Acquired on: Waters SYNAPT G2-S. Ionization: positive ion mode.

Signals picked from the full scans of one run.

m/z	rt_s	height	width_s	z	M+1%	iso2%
371.1095	175	1.2e3	25	-	-	-
648.0432	175	1.0e3	20	-	-	-
569.1562	175	9.5e2	20	-	-	-
632.0716	179	6.8e3	17	-	-	-
532.1758	179	5.0e3	12	-	-	-
428.0352	179	4.5e3	20	1	12	-
542.0663	179	4.2e3	17	-	-	-
327.5954	179	3.8e3	37	2	31	-
524.0564	179	3.3e3	17	-	-	-
371.6029	179	2.4e3	41	-	-	-
438.1963	179	1.8e3	20	-	-	-
145.0498	179	1.3e3	42	-	-	-
194.1177	179	1.2e3	158	-	-	-
349.1162	179	8.4e2	29	-	-	-
392.0333	179	7.7e2	32	-	-	-
288.2013	179	7.5e2	34	-	-	-
119.0498	179	5.3e2	29	-	-	-
171.0761	179	5.1e2	37	-	-	-
329.0984	179	4.6e2	17	-	-	-
365.1048	183	8.8e3	79	-	-	-
203.0525	183	6.0e3	82	1	14	-
370.0506	183	4.3e3	16	-	-	-
292.2009	183	4.0e3	12	-	-	-
347.0932	183	3.4e3	16	-	-	-
509.1459	183	2.9e3	16	-	-	-
671.1969	183	2.8e3	20	-	-	-
325.0551	183	1.0e3	17	-	-	-
397.2078	183	9.9e2	38	-	-	-
469.1337	183	7.9e2	37	-	-	-
173.1287	187	8.3e3	21	-	-	-
499.1138	187	5.3e3	22	-	-	-
389.1303	187	5.1e3	17	-	-	-
666.1294	187	3.2e3	25	-	-	-
247.1074	187	2.3e3	17	-	-	-
688.1100	187	2.1e3	29	-	-	-
298.1035	187	1.5e3	41	-	-	-
580.3180	187	1.5e3	33	-	-	-
290.0790	187	1.3e3	29	-	-	-
649.1017	187	1.3e3	29	-	-	-
591.3074	187	1.0e3	17	-	-	-
664.1688	187	8.8e2	66	-	-	-
710.0891	187	8.7e2	33	-	-	-
288.2031	187	6.8e2	34	-	-	-
624.2782	187	5.2e2	29	-	-	-
175.0080	191	8.4e3	22	-	-	-
149.0600	191	7.0e3	17	-	-	-
397.1107	191	5.6e3	12	-	-	-
131.0496	191	4.6e3	25	-	-	-
550.1266	191	3.9e3	17	-	-	-
226.0240	191	2.5e3	22	-	-	-
294.1441	191	2.2e3	42	-	-	-
107.0498	191	2.1e3	17	-	-	-
316.1263	191	2.1e3	17	-	-	-
267.1341	191	1.8e3	17	-	-	-
121.0655	191	1.7e3	25	-	-	-
319.0828	191	1.4e3	34	-	-	-
385.7133	191	1.3e3	24	-	-	-
461.2090	191	1.2e3	29	-	-	-
165.0650	191	1.2e3	38	-	-	-
147.0766	191	9.2e2	91	-	-	-
359.1004	191	8.0e2	17	-	-	-
156.0428	191	6.6e2	70	-	-	-
375.2180	191	4.1e2	25	-	-	-
217.1044	196	8.6e3	25	-	-	-
328.6947	196	6.7e3	22	2	39	-
569.1633	196	5.4e3	17	-	-	-
190.0462	196	2.1e3	22	-	-	-
194.0673	196	1.6e3	33	-	-	-
137.1081	196	1.4e3	46	-	-	-
298.1388	196	1.1e3	25	-	-	-
297.1011	200	6.8e3	41	-	-	-
731.2181	200	4.1e3	16	-	-	-
439.2262	200	3.2e3	33	1	26	-
232.0835	200	3.2e3	25	-	-	-
350.2180	200	2.7e3	16	-	-	-
385.2557	200	1.7e3	16	-	-	-
216.0490	200	1.5e3	29	-	-	-
162.0776	200	1.1e3	25	-	-	-
657.2580	200	8.3e2	38	-	-	-
668.1541	204	1.1e4	16	-	-	-
612.2966	204	8.3e3	25	1	36	-
334.5809	204	7.4e3	16	-	-	-
476.2759	204	7.0e3	16	2	39	-
634.2786	204	6.1e3	29	1	26	-
278.1316	204	5.7e3	16	-	-	-
539.1133	204	4.1e3	16	-	-	-
498.2564	204	2.7e3	12	2	64	-
487.0642	204	2.4e3	25	-	-	-
466.0874	204	1.8e3	12	-	-	-
436.1210	204	1.7e3	16	-	-	-
191.9404	204	9.3e2	75	-	-	-
460.1750	204	7.9e2	63	-	-	-
175.1195	204	6.0e2	36	-	-	-
537.2741	204	5.9e2	33	-	-	-
323.0684	208	7.3e3	12	-	-	-
412.2472	208	7.3e3	21	2	56	-
160.0760	208	6.8e3	38	-	-	-
249.1343	208	6.8e3	29	-	-	-
667.1102	208	6.7e3	12	-	-	-
656.2603	208	4.7e3	25	1	36	-
484.7529	208	3.6e3	21	-	-	-
516.0876	208	3.6e3	16	-	-	-
310.1755	208	3.0e3	34	-	-	-
387.0464	208	2.8e3	12	-	-	-
265.1292	208	2.5e3	38	-	-	-
495.7433	208	2.2e3	21	-	-	-
283.1392	208	1.7e3	34	-	-	-
689.0976	208	1.6e3	21	-	-	-
434.2296	208	1.6e3	26	-	-	-
291.5519	208	1.3e3	12	-	-	-
456.2098	208	1.2e3	33	-	-	-
373.2176	208	9.8e2	50	-	-	-
254.1619	208	8.5e2	17	-	-	-
224.0291	208	5.4e2	34	-	-	-
159.0921	212	8.6e3	21	-	-	-
143.0731	212	7.2e3	21	-	-	-
132.0814	212	6.3e3	24	-	-	-
142.0654	212	6.0e3	21	-	-	-
412.1450	212	4.6e3	16	-	-	-
130.0656	212	3.4e3	21	-	-	-
115.0546	212	3.3e3	21	-	-	-
320.1644	212	3.2e3	24	-	-	-
117.0578	212	3.0e3	21	-	-	-
620.1601	212	3.0e3	16	-	-	-
339.0548	212	2.8e3	16	-	-	-
423.2379	212	2.8e3	26	-	-	-
351.6829	212	2.4e3	21	2	43	-
214.0185	212	2.2e3	16	-	-	-
205.0977	212	1.9e3	16	-	-	-
117.0699	212	1.4e3	16	-	-	-
434.1282	212	1.3e3	16	-	-	-
402.2121	212	1.2e3	45	-	-	-
602.2969	212	1.1e3	58	1	53	-
343.1994	212	1.0e3	29	-	-	-
215.1386	212	9.6e2	88	-	-	-
672.2348	212	8.9e2	34	-	-	-
162.0555	212	8.7e2	75	-	-	-
633.2933	212	6.9e2	29	-	-	-
147.1132	212	6.0e2	36	-	-	-
445.1371	212	5.9e2	38	-	-	-
350.1203	217	1.1e4	21	-	-	-
152.0571	217	3.0e3	29	-	-	-
211.1063	217	2.3e3	22	-	-	-
233.0865	217	2.1e3	16	-	-	-
380.1930	217	2.0e3	33	2	43	-
543.5352	217	1.5e3	25	-	-	-
425.2047	217	1.1e3	50	-	-	-
490.2280	217	1.0e3	84	-	-	-
512.2037	217	8.5e2	21	-	-	-
292.1175	220	6.9e3	17	-	-	-
383.1813	220	4.2e3	22	-	-	-
317.0926	220	4.0e3	12	-	-	-
281.1063	220	3.3e3	25	-	-	-
185.0982	220	2.9e3	46	-	-	-
427.7316	220	2.7e3	21	-	-	-
186.1060	220	2.7e3	24	-	-	-
264.1224	220	2.6e3	17	-	-	-
468.2441	220	2.6e3	45	1	35	-
332.1696	220	2.4e3	29	-	-	-
557.2500	220	2.0e3	29	2	67	-
280.1232	220	1.8e3	25	-	-	-
155.0818	220	9.2e2	87	-	-	-
246.0226	220	7.0e2	34	-	-	-
461.2274	220	6.5e2	41	-	-	-
543.2856	225	3.3e3	22	-	-	-
124.0873	225	2.0e3	24	-	-	-
272.1706	225	1.4e3	79	-	-	-
157.0830	225	1.3e3	21	-	-	-
444.2435	225	1.3e3	29	-	-	-
438.7226	225	1.1e3	21	-	-	-
123.0792	225	1.0e3	21	-	-	-
391.1938	225	8.7e2	41	-	-	-
250.8999	225	7.2e2	17	-	-	-
135.0034	225	5.8e2	25	-	-	-
276.1808	229	2.1e3	12	-	-	-
149.9070	229	9.0e2	75	-	-	-
592.3196	229	8.0e2	16	-	-	-
464.2602	229	6.2e2	50	-	-	-
623.1405	234	3.4e3	12	-	-	-
521.5897	234	9.8e2	16	-	-	-
284.1448	234	9.6e2	50	-	-	-
306.6582	234	7.8e2	50	-	-	-
137.0594	237	2.8e3	24	-	-	-
350.0753	237	2.5e3	21	-	-	-
434.7388	237	1.4e3	17	-	-	-
451.1222	237	1.2e3	29	-	-	-
501.2581	237	1.1e3	21	-	-	-
547.1797	237	1.1e3	21	-	-	-
473.1031	237	1.0e3	21	-	-	-
245.0949	241	7.3e3	43	1	10	-
119.0358	241	3.6e3	29	-	-	-
424.7406	241	1.5e3	21	2	75	-
515.2561	241	1.1e3	58	-	-	-
338.0871	241	8.8e2	38	-	-	-
524.2482	241	8.7e2	34	-	-	-
233.0885	241	8.7e2	21	-	-	-
164.9298	241	8.3e2	24	-	-	-
407.1583	246	9.9e3	43	1	20	-
220.1179	246	8.5e3	12	-	-	-
590.1174	246	7.7e3	12	-	-	-
429.1404	246	5.4e3	38	1	26	-
202.1073	246	4.2e3	12	-	-	-
264.0814	246	4.1e3	12	-	-	-
184.0965	246	2.9e3	12	-	-	-
173.0803	246	2.2e3	41	-	-	-
167.9172	246	1.4e3	250	-	-	-
456.2558	246	1.1e3	29	-	-	-
177.0327	246	9.9e2	29	-	-	-
306.0741	246	9.1e2	33	-	-	-
332.1272	246	9.1e2	41	-	-	-
230.0950	246	7.5e2	33	-	-	-
338.1884	249	8.8e3	17	-	-	-
420.1340	249	6.7e3	13	-	-	-
578.9530	249	4.9e3	21	3	106	-
520.9330	249	4.5e3	21	3	121	-
420.0401	249	3.1e3	59	2	38	-
279.1337	249	3.1e3	17	-	-	-
434.4668	249	2.9e3	21	2	47	-
434.7157	249	2.5e3	29	-	-	-
136.0761	249	1.7e3	109	-	-	-
511.2127	249	1.7e3	26	-	-	-
539.7209	249	1.7e3	17	-	-	-
520.2627	249	1.5e3	38	-	-	-
383.2288	249	1.4e3	29	-	-	-
151.9225	249	9.9e2	288	-	-	-
414.2314	249	8.0e2	38	-	-	-
250.0736	254	1.1e4	21	-	-	-
423.1532	254	9.4e3	12	-	-	-
116.0710	254	8.8e3	38	-	-	-
173.1286	254	8.8e3	34	-	-	-
429.0917	254	6.7e3	17	-	-	-
302.1953	254	6.0e3	17	-	-	-
284.0808	254	5.7e3	21	-	-	-
425.1465	254	1.3e3	29	-	-	-
162.0223	254	1.1e3	46	-	-	-
170.5667	254	1.0e3	17	-	-	-
145.0617	254	1.0e3	70	-	-	-
397.1691	254	7.8e2	33	-	-	-
300.1911	254	7.8e2	24	-	-	-
789.1757	254	7.6e2	46	-	-	-
490.9124	254	7.6e2	24	-	-	-
134.0273	258	6.9e3	21	-	-	-
320.0902	258	6.8e3	13	-	-	-
251.1364	258	4.9e3	36	-	-	-
245.0589	258	3.7e3	21	-	-	-
335.1338	258	3.2e3	17	-	-	-
302.0800	258	2.4e3	13	-	-	-
450.0148	258	2.0e3	26	-	-	-
423.0828	258	1.8e3	17	-	-	-
350.0798	258	1.6e3	16	-	-	-
402.1252	258	1.3e3	29	-	-	-
846.0923	258	1.1e3	24	-	-	-
433.2221	258	8.4e2	59	-	-	-
844.0748	258	6.9e2	26	-	-	-
207.1128	263	1.1e4	21	-	-	-
839.0722	263	8.7e3	54	1	54	14
117.0576	263	7.9e3	16	-	-	-
115.0546	263	7.4e3	16	-	-	-
130.0658	263	7.2e3	16	-	-	-
160.0759	263	7.0e3	16	-	-	-
205.0973	263	3.8e3	16	-	-	-
117.0709	263	3.1e3	12	-	-	-
214.0185	263	2.9e3	16	-	-	-
824.1118	263	2.8e3	38	1	38	-
497.1316	263	2.6e3	38	-	-	-
265.0345	263	2.0e3	33	-	-	-
647.1246	263	1.9e3	17	-	-	-
521.1169	263	1.5e3	33	-	-	-
842.0785	263	1.3e3	46	-	-	-
166.0865	263	1.3e3	29	-	-	-
530.2770	263	1.0e3	45	-	-	-
316.1858	263	7.7e2	46	-	-	-
656.2601	266	8.9e3	16	-	-	-
330.2010	266	2.2e3	24	-	-	-
319.1361	266	2.2e3	21	-	-	-
647.3193	266	2.0e3	33	-	-	-
391.2079	266	1.5e3	29	-	-	-
812.6163	266	1.1e3	38	-	-	-
739.0618	270	5.1e3	12	-	-	-
461.0818	270	4.7e3	54	1	28	-
349.1375	270	2.3e3	16	-	-	-
510.2354	270	2.2e3	16	-	-	-
239.1492	270	2.1e3	21	-	-	-
341.1210	270	1.5e3	67	-	-	-
302.1957	275	9.3e3	12	-	-	-
439.2270	275	6.9e3	21	-	-	-
455.1220	275	4.3e3	34	-	-	-
831.1273	275	3.9e3	50	1	26	-
479.0925	275	2.8e3	42	-	-	-
572.7654	275	1.5e3	21	-	-	-
513.3100	275	1.2e3	16	-	-	-
588.0317	275	9.1e2	24	-	-	-
315.1074	275	9.1e2	50	-	-	-
355.1867	275	8.8e2	26	-	-	-
139.9883	275	8.8e2	71	-	-	-
528.8217	279	1.0e4	17	2	63	-
410.5669	279	7.7e3	22	3	73	-
529.9459	279	6.8e3	22	3	89	-
639.2023	279	4.9e3	17	1	21	-
626.3369	279	4.6e3	17	2	56	-
179.0486	279	4.3e3	64	-	-	-
805.4034	279	3.8e3	26	-	-	-
451.2304	279	3.4e3	33	-	-	-
827.3867	279	3.1e3	21	-	-	-
838.3796	279	2.7e3	17	-	-	-
271.1154	279	2.6e3	17	-	-	-
282.0903	279	2.6e3	34	-	-	-
433.1133	279	1.3e3	24	-	-	-
213.1234	279	1.1e3	176	-	-	-
197.1286	279	8.7e2	34	-	-	-
566.1930	284	8.9e3	33	1	25	-
612.2963	284	8.0e3	17	-	-	-
189.0328	284	5.2e3	68	-	-	-
457.1110	284	4.9e3	37	1	25	-
334.1854	284	4.2e3	29	-	-	-
346.8807	284	4.1e3	12	-	-	-
519.5962	284	3.8e3	14	-	-	-
619.1037	284	3.7e3	17	-	-	-
478.7829	284	3.0e3	17	-	-	-
632.8092	284	2.5e3	17	-	-	-
637.3275	284	2.2e3	17	-	-	-
524.0694	284	2.2e3	17	-	-	-
646.1586	284	2.0e3	26	-	-	-
668.1437	284	1.9e3	26	-	-	-
235.0599	284	1.5e3	38	-	-	-
501.2666	284	1.5e3	22	-	-	-
357.2116	284	1.3e3	96	-	-	-
687.7880	284	1.1e3	26	-	-	-
687.7713	287	5.3e3	12	2	61	-
468.2430	287	4.3e3	16	-	-	-
686.7646	287	2.3e3	16	2	115	-
599.2758	287	1.8e3	33	-	-	-
670.3097	287	1.6e3	26	-	-	-
262.1491	287	1.6e3	29	-	-	-
408.2316	287	1.4e3	29	-	-	-
510.6057	292	5.7e3	21	3	83	-
601.3330	292	2.4e3	29	-	-	-
430.2154	292	1.8e3	38	-	-	-
657.3114	292	1.4e3	34	-	-	-
505.2493	292	1.2e3	33	-	-	-
527.2382	292	1.1e3	43	-	-	-
147.0557	296	9.9e3	12	-	-	-
382.1790	296	4.2e3	21	-	-	-
470.1394	296	3.8e3	34	-	-	-
563.0775	296	3.8e3	38	1	32	-
497.1361	296	3.0e3	47	1	34	-
420.1331	296	2.2e3	24	-	-	-
100.0764	296	1.7e3	21	-	-	-
114.0920	296	1.4e3	26	-	-	-
172.0606	296	1.1e3	59	-	-	-
539.2759	296	9.5e2	59	-	-	-
453.1424	299	8.0e3	55	1	30	-
350.1009	299	7.9e3	63	1	19	-
275.0692	299	7.6e3	59	1	16	-
551.2994	299	5.5e3	12	-	-	-
286.0840	299	5.5e3	17	-	-	-
209.0895	299	5.2e3	24	-	-	-
278.0566	299	5.1e3	16	-	-	-
648.2919	299	4.7e3	42	1	41	-
422.1006	299	4.6e3	68	1	28	-
541.0956	299	4.6e3	38	-	-	-
295.0972	299	4.2e3	21	-	-	-
423.2557	299	3.2e3	12	-	-	-
284.1355	299	2.8e3	24	-	-	-
273.1182	299	2.7e3	33	-	-	-
290.1445	299	2.1e3	26	-	-	-
645.2973	299	2.0e3	68	-	-	-
281.1055	299	1.9e3	26	-	-	-
183.1493	299	1.9e3	29	-	-	-
378.1105	299	1.8e3	63	-	-	-
326.2064	299	1.8e3	64	-	-	-
626.3091	299	1.8e3	21	-	-	-
166.0866	299	1.4e3	42	-	-	-
268.9100	299	1.3e3	169	-	-	-
514.2862	299	1.0e3	37	-	-	-
690.3307	299	9.7e2	47	-	-	-
592.2829	299	9.4e2	33	-	-	-
542.2843	299	9.0e2	42	-	-	-
472.2660	304	3.8e3	21	-	-	-
491.2473	304	2.1e3	54	-	-	-
535.0866	304	1.8e3	71	-	-	-
247.0743	304	1.7e3	71	-	-	-
657.8214	304	1.3e3	21	-	-	-
440.2170	304	1.2e3	47	-	-	-
491.0988	304	1.2e3	76	-	-	-
630.2988	304	1.1e3	26	-	-	-
584.2681	304	9.6e2	29	-	-	-
304.1610	308	7.4e3	17	-	-	-
407.2275	308	3.2e3	21	-	-	-
490.2639	308	2.5e3	17	-	-	-
599.9463	308	1.2e3	59	-	-	-
403.0122	308	1.1e3	34	-	-	-
640.3028	308	9.8e2	33	-	-	-
317.1104	308	8.8e2	17	-	-	-
664.2707	308	8.2e2	51	-	-	-
260.1712	313	3.6e3	21	-	-	-
153.9959	313	3.0e3	17	-	-	-
427.1935	313	2.0e3	42	-	-	-
218.0761	313	1.9e3	30	-	-	-
646.3131	313	1.7e3	38	-	-	-
